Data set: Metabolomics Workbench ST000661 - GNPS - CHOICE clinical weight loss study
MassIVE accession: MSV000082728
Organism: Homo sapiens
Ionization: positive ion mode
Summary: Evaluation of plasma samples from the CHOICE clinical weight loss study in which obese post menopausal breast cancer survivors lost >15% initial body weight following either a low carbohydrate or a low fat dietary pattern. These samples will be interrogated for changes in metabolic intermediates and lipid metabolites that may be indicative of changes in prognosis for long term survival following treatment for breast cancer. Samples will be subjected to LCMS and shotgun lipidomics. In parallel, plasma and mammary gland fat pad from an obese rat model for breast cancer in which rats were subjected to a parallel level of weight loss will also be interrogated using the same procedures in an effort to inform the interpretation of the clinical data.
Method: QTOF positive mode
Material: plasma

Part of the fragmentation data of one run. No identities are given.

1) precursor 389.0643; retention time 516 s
strong (>30%): 116.969 195.036
medium (5-30%): 134.979 371.055 389.065
weak (<5%): 152.989

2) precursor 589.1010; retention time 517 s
strong (>30%): 201.044 395.075
medium (5-30%): 589.101
weak (<5%): 395.188

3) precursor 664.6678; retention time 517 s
strong (>30%): 629.541 646.640 664.660
medium (5-30%): 59.062 264.267 278.284 279.286 280.293 495.262 496.265 551.333 552.324 646.574
weak (<5%): 59.067 124.972 440.188 440.207 608.378

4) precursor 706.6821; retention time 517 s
strong (>30%): 706.681
medium (5-30%): 59.065 333.278 339.291 385.342 407.313 670.608 671.560 689.556 689.589
weak (<5%): 184.074 327.076 339.313 385.369 407.333 411.348 453.233 580.387 591.610 630.642 647.546

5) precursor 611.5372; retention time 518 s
strong (>30%): 611.539
medium (5-30%): 593.532
weak (<5%): 91.054 307.298 417.210

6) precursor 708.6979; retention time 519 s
strong (>30%): 708.690
medium (5-30%): 59.064 579.536 691.471

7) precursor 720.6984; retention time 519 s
strong (>30%): 579.542 720.696
medium (5-30%): 59.065 369.356
weak (<5%): 184.075 644.611

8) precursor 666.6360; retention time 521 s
strong (>30%): 264.267 631.562 648.630
medium (5-30%): 282.275 339.288 367.319 369.353 618.609 618.634 630.613 649.564 666.630
weak (<5%): 135.117 252.264 384.380 393.331 631.528

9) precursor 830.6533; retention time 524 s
strong (>30%): 184.073 195.037
medium (5-30%): 116.970 647.510 771.484 828.056
weak (<5%): 185.077 689.642 723.360 796.543 812.533 812.553 828.025

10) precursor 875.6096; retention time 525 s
strong (>30%): 195.036 875.604
weak (<5%): 116.970 184.075 195.059 196.043 197.039 658.623 790.606 815.687 816.597 817.620

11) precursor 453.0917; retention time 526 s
strong (>30%): 217.018 259.066
medium (5-30%): 453.093

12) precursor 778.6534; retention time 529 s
strong (>30%): 473.328 743.619 778.660
medium (5-30%): 221.048 461.295 491.341 725.610 761.637
weak (<5%): 164.983 193.017 209.010 237.040 310.310 387.296 489.320 579.540 731.579 760.658

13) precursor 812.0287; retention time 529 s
strong (>30%): 618.005
medium (5-30%): 184.074 441.989 812.032
weak (<5%): 515.902 575.959

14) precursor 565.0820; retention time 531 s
strong (>30%): 371.054
medium (5-30%): 195.036 310.997 329.007 565.082
weak (<5%): 116.969 268.950 353.044

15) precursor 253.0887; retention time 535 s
strong (>30%): 59.064 116.969 195.037
medium (5-30%): 134.979 253.090
weak (<5%): 88.937 114.952 152.989

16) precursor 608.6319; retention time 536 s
strong (>30%): 590.621 608.633
medium (5-30%): 268.298 340.356
weak (<5%): 271.765 286.307 368.384 573.492 591.365 606.669

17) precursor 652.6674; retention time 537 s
strong (>30%): 634.641
medium (5-30%): 264.268 265.273 266.275 616.626 647.455
weak (<5%): 282.279 283.281 291.126 298.311 347.175 441.291 591.401 632.660

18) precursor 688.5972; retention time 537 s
strong (>30%): 688.596
weak (<5%): 671.593

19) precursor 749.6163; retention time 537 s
strong (>30%): 749.615
medium (5-30%): 433.360 698.648 731.597
weak (<5%): 205.219 432.354 632.620 698.572

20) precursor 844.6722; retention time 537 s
strong (>30%): 195.036 844.676
medium (5-30%): 184.073
weak (<5%): 116.970 632.635 650.651

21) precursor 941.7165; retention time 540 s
strong (>30%): 941.718
medium (5-30%): 184.074
weak (<5%): 685.565 881.595 923.775 938.727 938.818 938.845

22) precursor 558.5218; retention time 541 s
strong (>30%): 165.090 558.523
medium (5-30%): 130.160
weak (<5%): 128.158 165.110 166.097 429.372

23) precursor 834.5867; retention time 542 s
strong (>30%): 834.591
medium (5-30%): 184.073
weak (<5%): 355.064 356.066 357.075 489.392 515.405 621.479 623.501 649.512 651.517 651.541 678.466 734.488 774.507 774.626 775.523 799.553 800.568 800.605 816.572 817.616 817.638 831.909 831.944

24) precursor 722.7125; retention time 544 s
strong (>30%): 722.713
medium (5-30%): 59.064
weak (<5%): 59.085 184.080 278.286 369.356 425.371 449.360 451.218 575.519 579.530 581.517 628.649 646.649 664.655 687.620 704.695 705.494

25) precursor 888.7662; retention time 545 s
strong (>30%): 853.725 888.758
medium (5-30%): 573.479 575.498 597.485
weak (<5%): 184.074 261.220 313.273 571.472 575.530 577.515 835.714

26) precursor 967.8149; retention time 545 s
strong (>30%): 967.815
medium (5-30%): 184.074
weak (<5%): 685.465 685.563 687.486 907.611

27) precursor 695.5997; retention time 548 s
strong (>30%): 369.352 580.536
medium (5-30%): 147.118 161.134 175.147 243.213 267.185 327.232 580.572
weak (<5%): 119.085 145.101 165.092 189.161 193.195 203.178 205.202 213.161 257.229 259.261 287.277 309.241 327.247 367.332 409.376 449.419 579.542 660.597 693.446

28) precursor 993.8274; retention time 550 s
strong (>30%): 993.827
medium (5-30%): 184.074
weak (<5%): 59.065 195.037 711.569 713.613 799.646 823.665 933.503 933.624 933.697 975.805 990.656

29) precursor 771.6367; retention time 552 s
strong (>30%): 184.073 478.188 689.573 706.457 711.556 711.579 730.428
medium (5-30%): 59.065 82.947 311.341 325.198 325.219 339.335 343.219 369.351 403.226 533.361 686.551 689.595 709.545 709.580 712.554 713.574 713.594 713.650 721.468 753.617

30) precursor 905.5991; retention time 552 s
strong (>30%): 711.567 905.593
weak (<5%): 217.019 343.226

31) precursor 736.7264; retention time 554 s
strong (>30%): 439.379 575.503 701.572 736.730
medium (5-30%): 59.064 179.001 343.224 369.352 370.348 431.283 437.360 463.382 463.394 465.396 491.408 493.420 519.443 547.477 660.697 683.562 711.558 711.574 718.618
weak (<5%): 194.995 433.264 521.455 719.546 719.577

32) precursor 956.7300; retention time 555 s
strong (>30%): 956.734
medium (5-30%): 603.529 645.489 647.505 939.721
weak (<5%): 184.076 301.213 311.244 361.276 379.280 385.263 429.369 577.530 605.551 611.468 621.483 621.515 635.487 637.474 649.522 669.491 762.603 903.747 921.744 939.691 953.607 953.684 953.795

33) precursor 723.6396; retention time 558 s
strong (>30%): 723.640
medium (5-30%): 59.064 663.469
weak (<5%): 294.291 309.045 424.385 663.443 664.453 688.644 700.638 700.663

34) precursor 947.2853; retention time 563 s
strong (>30%): 947.283
medium (5-30%): 880.366
weak (<5%): 59.063 59.070 602.486

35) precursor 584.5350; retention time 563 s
strong (>30%): 165.091 584.539
medium (5-30%): 156.177 429.370
weak (<5%): 95.084 133.083 507.322

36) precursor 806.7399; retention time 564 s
strong (>30%): 184.074 806.740
medium (5-30%): 264.269 502.499 575.503 623.500 721.467 746.638 747.487
weak (<5%): 221.047 236.239 577.524 743.461 747.518 771.678 788.567 788.671 803.965 803.994

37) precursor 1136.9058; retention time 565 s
strong (>30%): 1136.905
medium (5-30%): 557.382 703.518
weak (<5%): 195.034 196.039 263.238 265.252 341.245 347.259 359.258 375.253 377.272 385.232 387.258 403.250 417.368 421.258 423.277 521.372 527.481 685.490 685.506 703.572 703.782 720.556 1040.263 1076.789 1119.896

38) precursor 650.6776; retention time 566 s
strong (>30%): 632.667 650.678
medium (5-30%): 282.314 300.327 368.393
weak (<5%): 268.303 282.275 286.311 296.331 382.410 648.609 648.656

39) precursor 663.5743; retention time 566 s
strong (>30%): 295.227 369.351 663.565
medium (5-30%): 277.213 495.261 551.328 607.392
weak (<5%): 119.090 147.121 149.132 161.128 163.149 205.195 259.265 273.258 369.385 407.315 439.200 551.301

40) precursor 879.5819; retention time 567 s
strong (>30%): 685.555 879.574
medium (5-30%): 184.072 317.206 577.522 685.433 773.524 819.450
weak (<5%): 217.015 285.230 519.434 623.498 685.405 685.457 685.502 843.520

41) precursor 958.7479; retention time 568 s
strong (>30%): 647.501 958.752
medium (5-30%): 613.484 623.500 649.518 941.722
weak (<5%): 339.286 361.271 379.265 577.516 597.482 599.498 605.552 637.482 639.495 645.486 661.494 671.504 923.719

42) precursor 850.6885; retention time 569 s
strong (>30%): 850.687
medium (5-30%): 505.432 522.522 649.514 799.623 815.665 832.759 833.676
weak (<5%): 184.074 284.293 295.063 505.411 521.512 522.552 530.522 531.439 533.332 547.359 551.421 551.520 577.504 595.479 649.542 730.437 815.638 832.782 843.619 848.043

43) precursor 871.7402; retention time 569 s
strong (>30%): 871.734
medium (5-30%): 195.036 577.513 589.481 615.498 836.640
weak (<5%): 277.221 547.466 569.471 577.544 615.528 786.611 812.553 869.649

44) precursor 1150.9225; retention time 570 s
strong (>30%): 703.519 722.507 919.682
medium (5-30%): 263.239 359.260 361.273 364.260 377.267 403.248 421.253 423.291 431.386 482.265 720.532 731.565 1132.805
weak (<5%): 581.476

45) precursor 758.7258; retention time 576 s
strong (>30%): 184.074
medium (5-30%): 264.267 502.499
weak (<5%): 125.002 740.603 740.725 756.131 756.181

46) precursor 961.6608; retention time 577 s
strong (>30%): 649.520 650.522
medium (5-30%): 615.493 616.505 625.519 626.523 639.493 647.499 648.508 926.797 944.739
weak (<5%): 339.284 340.296 431.312 623.498 624.505 652.544 767.593 944.793 958.619

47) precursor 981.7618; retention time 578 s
strong (>30%): 981.761
medium (5-30%): 787.604 964.730
weak (<5%): 59.065 184.073 184.083 291.232 295.104 341.013 429.107 429.379 503.110 504.108 649.517 650.523 656.487 786.585 786.612 787.648 787.680 896.677 899.723 921.628 921.719 923.708 964.634 978.647

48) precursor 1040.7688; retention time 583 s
strong (>30%): 971.714 1040.775
medium (5-30%): 695.502 846.661 987.755
weak (<5%): 195.037 311.239 385.280 429.372 623.512 640.630 643.486 647.505 669.483 846.635 846.683 897.695 922.704 955.659 972.720 980.754 987.795 1005.770 1022.593 1022.790 1023.712 1023.748 1037.482

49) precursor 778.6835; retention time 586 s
strong (>30%): 577.518 743.621 778.680
medium (5-30%): 221.049 473.329 479.408 505.423 522.524 549.486 725.611 761.638
weak (<5%): 193.018 237.044 313.272 461.291 489.331 491.334 507.443 519.448 521.449 521.516 533.459 535.475 540.528 563.500 713.576 731.596 760.772

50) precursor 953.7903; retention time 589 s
strong (>30%): 923.706 953.781
medium (5-30%): 936.709
weak (<5%): 59.065 599.499 602.521 602.539 619.468 621.491 625.498 639.313 643.454 645.480 669.511 759.566 759.582 759.632 766.598 845.559 846.558 864.637 893.620 906.641 907.734 920.741 923.668 936.747 950.752

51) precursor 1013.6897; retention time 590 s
strong (>30%): 1013.703
medium (5-30%): 996.760 997.726
weak (<5%): 59.072 184.076 195.034 349.209 373.210 373.233 391.173 623.496 685.423 689.507 711.504 733.479 907.529 936.554 947.672 1010.527
